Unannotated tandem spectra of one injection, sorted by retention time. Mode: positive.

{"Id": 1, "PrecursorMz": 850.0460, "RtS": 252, "mz": [227.931,256.963,299.922,411.935,655.953,675.997,676.980,808.010,809.003,850.045], "intensity": [86,52,58,63,49,102,49,999,231,286]}

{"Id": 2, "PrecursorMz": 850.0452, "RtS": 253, "mz": [233.123,245.940,299.933,460.980,655.984,675.969,675.993,808.003,808.849,809.002], "intensity": [90,128,65,74,79,86,89,999,72,118]}

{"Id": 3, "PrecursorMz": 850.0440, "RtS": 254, "mz": [219.099,249.036,299.931,319.936,523.926,543.974,675.984,808.002,808.949,809.013], "intensity": [119,69,90,116,63,69,83,999,69,239]}

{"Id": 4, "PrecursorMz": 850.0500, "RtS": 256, "mz": [227.926,254.190,276.979,281.970,431.956,675.980,798.186,808.002,809.001,850.046], "intensity": [82,66,62,54,81,154,60,999,162,368]}

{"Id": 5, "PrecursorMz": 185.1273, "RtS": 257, "mz": [112.070,114.095,157.148], "intensity": [999,799,557]}

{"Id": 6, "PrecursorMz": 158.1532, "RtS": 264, "mz": [157.039,157.116,157.799,158.059,158.107,158.129,158.154], "intensity": [35,129,56,271,73,194,999]}

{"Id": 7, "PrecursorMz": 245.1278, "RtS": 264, "mz": [98.063,127.116,169.091,176.968,229.110,237.082,245.131], "intensity": [272,217,217,121,293,180,999]}

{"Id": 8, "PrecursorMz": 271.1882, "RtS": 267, "mz": [183.141,211.130,211.153,254.245,271.189], "intensity": [60,132,135,70,999]}

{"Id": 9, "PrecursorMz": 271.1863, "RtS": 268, "mz": [125.099,211.140,212.150,249.128,253.225,266.038,271.189], "intensity": [157,105,411,122,122,105,999]}

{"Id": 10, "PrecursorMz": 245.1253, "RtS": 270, "mz": [120.088,245.125], "intensity": [230,999]}

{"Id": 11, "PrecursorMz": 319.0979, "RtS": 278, "mz": [213.105,244.170,250.036,268.097,274.975,277.114,296.116,298.078,313.092,316.092], "intensity": [458,340,458,742,361,437,368,486,569,999]}

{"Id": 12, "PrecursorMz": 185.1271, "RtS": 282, "mz": [169.613,185.129], "intensity": [54,999]}

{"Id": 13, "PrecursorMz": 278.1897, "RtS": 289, "mz": [91.058,116.067,178.064,191.084,193.100,207.123,218.105,233.132,252.976,278.194], "intensity": [147,78,116,95,95,83,99,281,89,999]}

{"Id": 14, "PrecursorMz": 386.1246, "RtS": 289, "mz": [187.028,189.054,197.130,204.068,215.077,229.105,230.118,245.113,320.999,384.180], "intensity": [735,646,646,941,999,823,779,529,661,500]}

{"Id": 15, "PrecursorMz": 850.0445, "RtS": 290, "mz": [210.015,299.918,451.956,469.957,607.969,655.983,675.958,807.903,808.005,808.999], "intensity": [129,102,128,99,131,120,253,125,999,218]}

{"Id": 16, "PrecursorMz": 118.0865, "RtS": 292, "mz": [117.081,118.049,118.088], "intensity": [129,66,999]}

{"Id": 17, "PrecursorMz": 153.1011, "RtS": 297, "mz": [153.075,153.102], "intensity": [206,999]}

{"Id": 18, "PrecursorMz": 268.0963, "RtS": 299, "mz": [155.089,168.060,183.103,184.110,185.115,197.117,211.139,212.110,248.923,268.096], "intensity": [12,16,15,138,49,28,17,97,13,999]}

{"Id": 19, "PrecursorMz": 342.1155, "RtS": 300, "mz": [184.115,212.099,258.076,259.089,268.027,268.095,269.099,280.067,286.101,313.969], "intensity": [144,162,96,95,86,999,150,93,120,83]}

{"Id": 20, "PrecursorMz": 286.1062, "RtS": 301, "mz": [184.106,212.102,214.092,268.092,268.148,268.281,269.095,269.178], "intensity": [136,103,124,999,70,45,191,194]}

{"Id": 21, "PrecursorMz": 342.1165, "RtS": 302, "mz": [121.066,170.095,212.107,268.090,269.104,280.046,298.106,334.094,335.103,340.117], "intensity": [118,115,159,999,245,175,127,212,141,136]}

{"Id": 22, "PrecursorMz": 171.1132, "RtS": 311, "mz": [86.096,124.981,131.934,149.943,171.112], "intensity": [42,175,161,343,999]}

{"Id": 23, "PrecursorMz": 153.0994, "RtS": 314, "mz": [123.088,134.064,153.103], "intensity": [119,214,999]}

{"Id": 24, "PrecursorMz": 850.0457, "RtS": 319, "mz": [256.967,298.035,349.966,359.953,433.710,675.974,807.877,807.993,808.995,850.056], "intensity": [109,107,114,103,107,150,121,999,291,315]}

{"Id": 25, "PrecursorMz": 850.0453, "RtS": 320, "mz": [297.926,409.942,431.962,501.246,543.936,655.976,808.001,809.032,809.921,850.033], "intensity": [65,65,85,64,120,77,999,83,81,349]}

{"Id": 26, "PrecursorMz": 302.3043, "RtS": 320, "mz": [218.078,234.993,269.094], "intensity": [999,333,500]}

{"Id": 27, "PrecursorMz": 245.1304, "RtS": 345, "mz": [143.144,154.074,179.146,193.128,198.150,218.134,229.106,245.132], "intensity": [145,136,107,84,103,52,165,999]}

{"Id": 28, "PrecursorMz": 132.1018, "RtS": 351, "mz": [86.096,132.102], "intensity": [461,999]}

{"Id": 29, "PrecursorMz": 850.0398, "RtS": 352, "mz": [230.129,232.927,299.907,451.954,655.965,675.963,807.877,807.996,809.016,850.036], "intensity": [167,196,184,242,189,264,169,999,360,390]}

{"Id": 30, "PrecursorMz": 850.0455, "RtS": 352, "mz": [233.097,245.936,319.925,431.937,563.959,635.955,676.000,808.013,809.003,850.037], "intensity": [65,77,76,69,130,116,90,999,143,253]}

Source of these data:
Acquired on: maXis
Preparation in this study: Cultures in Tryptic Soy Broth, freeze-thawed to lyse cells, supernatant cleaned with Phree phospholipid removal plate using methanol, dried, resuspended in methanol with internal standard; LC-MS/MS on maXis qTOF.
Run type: pooled QC
Data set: Staphylococcus healthy skin isolates
